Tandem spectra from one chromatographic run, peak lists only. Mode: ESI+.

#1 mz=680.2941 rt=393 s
strong (>30%): 677.4418 678.4506
medium (5-30%): 680.2864 677.3519 173.0761
weak (<5%): 677.5103 504.1088 181.0350 389.0787 536.4912

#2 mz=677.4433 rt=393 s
strong (>30%): 677.4406
medium (5-30%): 675.4282 97.0272 156.0710 634.2610
weak (<5%): 435.0846 575.1375 511.5050 173.0768 601.0241

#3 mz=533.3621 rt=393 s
strong (>30%): 533.3610
medium (5-30%): 331.7387 449.7458 531.2871 143.0040 495.1323 531.5545 411.1598 406.1313 470.1375

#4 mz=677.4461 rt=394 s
strong (>30%): 677.4444
medium (5-30%): 675.4279
weak (<5%): 155.0695 233.1768 604.5839 674.5278 367.0779 213.1074 519.2169 651.0630

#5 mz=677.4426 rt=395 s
strong (>30%): 677.4450
weak (<5%): 675.4272 503.3287 118.0923 520.0267 621.4162 454.2989 234.0714 482.1307 605.1131

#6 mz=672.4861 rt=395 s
strong (>30%): 175.1308 117.0890 629.2492 527.9995 353.0413 538.9340 399.2164 610.8839 372.0816 511.1562

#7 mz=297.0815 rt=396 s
strong (>30%): 266.9954 281.0504 283.0276 225.0415 282.0445 248.9852
medium (5-30%): 268.9925 284.0273 285.0260 265.0150

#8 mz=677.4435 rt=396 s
strong (>30%): 677.4465
weak (<5%): 588.9770 675.4293 349.0122 411.0343 507.1930 117.0858 371.1982 199.1284 580.8412

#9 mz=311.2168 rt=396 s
strong (>30%): 225.0417 207.0336 209.0124 223.0608
medium (5-30%): 223.1217 136.9860 236.1916 257.0202 164.0171 190.9816

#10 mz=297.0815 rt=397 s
strong (>30%): 283.0287 266.9995 281.0501 225.0423 265.0168 268.0018
medium (5-30%): 207.0342 284.0298 209.0098 297.0798

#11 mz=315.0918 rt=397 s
strong (>30%): 225.0424 223.0622 299.0609
medium (5-30%): 226.0426 224.0625 300.0618 227.0212 281.0499 207.0299 209.0113

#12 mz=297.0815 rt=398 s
strong (>30%): 281.0528 283.0294 225.0411
medium (5-30%): 265.0183 297.0859 207.0343 266.9951 209.0057 268.9949 278.9102

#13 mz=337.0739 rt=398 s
strong (>30%): 337.0725
medium (5-30%): 186.0236 212.9935 226.0578 193.1328
weak (<5%): 216.9937 130.9824 178.0288 227.0386 267.0064

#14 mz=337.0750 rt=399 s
strong (>30%): 337.0730
medium (5-30%): 213.0861 219.0501 148.0917 171.0985 279.0291 281.1536 302.0681 331.2238
weak (<5%): 166.9869

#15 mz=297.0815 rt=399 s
strong (>30%): 225.0424 266.9959 281.0482 283.0278 284.0387
medium (5-30%): 186.0418 169.0334 248.9873 268.9899 245.1266

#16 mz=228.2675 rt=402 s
strong (>30%): 228.2701
medium (5-30%): 163.9348 128.9459 216.9295 103.0500 145.0154 212.1972 186.9899 194.9792 177.0303

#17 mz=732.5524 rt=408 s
strong (>30%): 276.9223 175.1309 233.1739 188.9606 240.1806 465.4174 371.1440 177.1465 303.1198 407.2871

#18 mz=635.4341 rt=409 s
strong (>30%): 635.4305
medium (5-30%): 633.4256 533.9872 202.1072 343.2123 301.0159 559.5078 155.0996 332.9900 155.0658

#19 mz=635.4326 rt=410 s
strong (>30%): 635.4362
medium (5-30%): 633.4185
weak (<5%): 523.2571 281.1597 268.0965 563.5946 403.2589 322.0674 181.1190 528.6868

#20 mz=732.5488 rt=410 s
strong (>30%): 117.0906 175.1283 354.2082 220.0454 166.9693 729.1725 497.3247 538.5684 715.5215 580.8605

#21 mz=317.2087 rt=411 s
strong (>30%): 317.2072 225.0375
medium (5-30%): 149.0596 155.0200 177.0570 209.0340 223.0654 137.9636 208.0297 225.1503

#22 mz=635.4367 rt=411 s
strong (>30%): 635.4293
medium (5-30%): 339.1923 633.4127 351.1980 454.0864 189.1395 251.1281
weak (<5%): 566.2615 594.0220 223.0942

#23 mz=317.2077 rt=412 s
strong (>30%): 317.2059
medium (5-30%): 225.0410 315.1722 135.0772 202.1274 190.9954 98.9590 223.0657 155.1433 201.1213

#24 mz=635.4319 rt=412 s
strong (>30%): 635.4335
medium (5-30%): 633.4072 339.1903 495.9947 553.7515 457.5539 632.1423 633.3221 290.7511 332.1661

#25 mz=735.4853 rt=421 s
strong (>30%): 735.4897 733.4617
medium (5-30%): 101.0623 378.1271 515.2711 715.5201 193.0033 456.2363 576.5611 409.2910

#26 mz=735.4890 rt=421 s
strong (>30%): 735.4868
medium (5-30%): 733.4838 603.4185
weak (<5%): 426.1173 732.5530 497.2269 498.4977 177.0506 175.1321 363.2153

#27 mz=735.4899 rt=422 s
strong (>30%): 735.4919
medium (5-30%): 733.4731 117.0878 175.1239
weak (<5%): 733.5372 461.0480 717.4199 246.1158 593.9873 605.3103

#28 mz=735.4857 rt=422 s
strong (>30%): 735.4891
medium (5-30%): 733.4543
weak (<5%): 732.5208 297.1810 291.2031 435.9019 357.1544 484.9650 641.9056 685.4532

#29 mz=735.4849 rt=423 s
strong (>30%): 735.4868
weak (<5%): 732.5318 733.4012 181.0528 451.2766 630.8373 409.0820 118.0958 733.4468 221.1150

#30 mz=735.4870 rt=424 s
strong (>30%): 735.4871
weak (<5%): 387.2333 287.9507 430.0453 365.8007 497.0240 596.4783 566.5009 461.0117 413.1758

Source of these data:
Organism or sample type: Citrus sinensis
MS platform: maXis 4G
Strain: Valencia orange
Material: leaf
Extract: ethanol
Study: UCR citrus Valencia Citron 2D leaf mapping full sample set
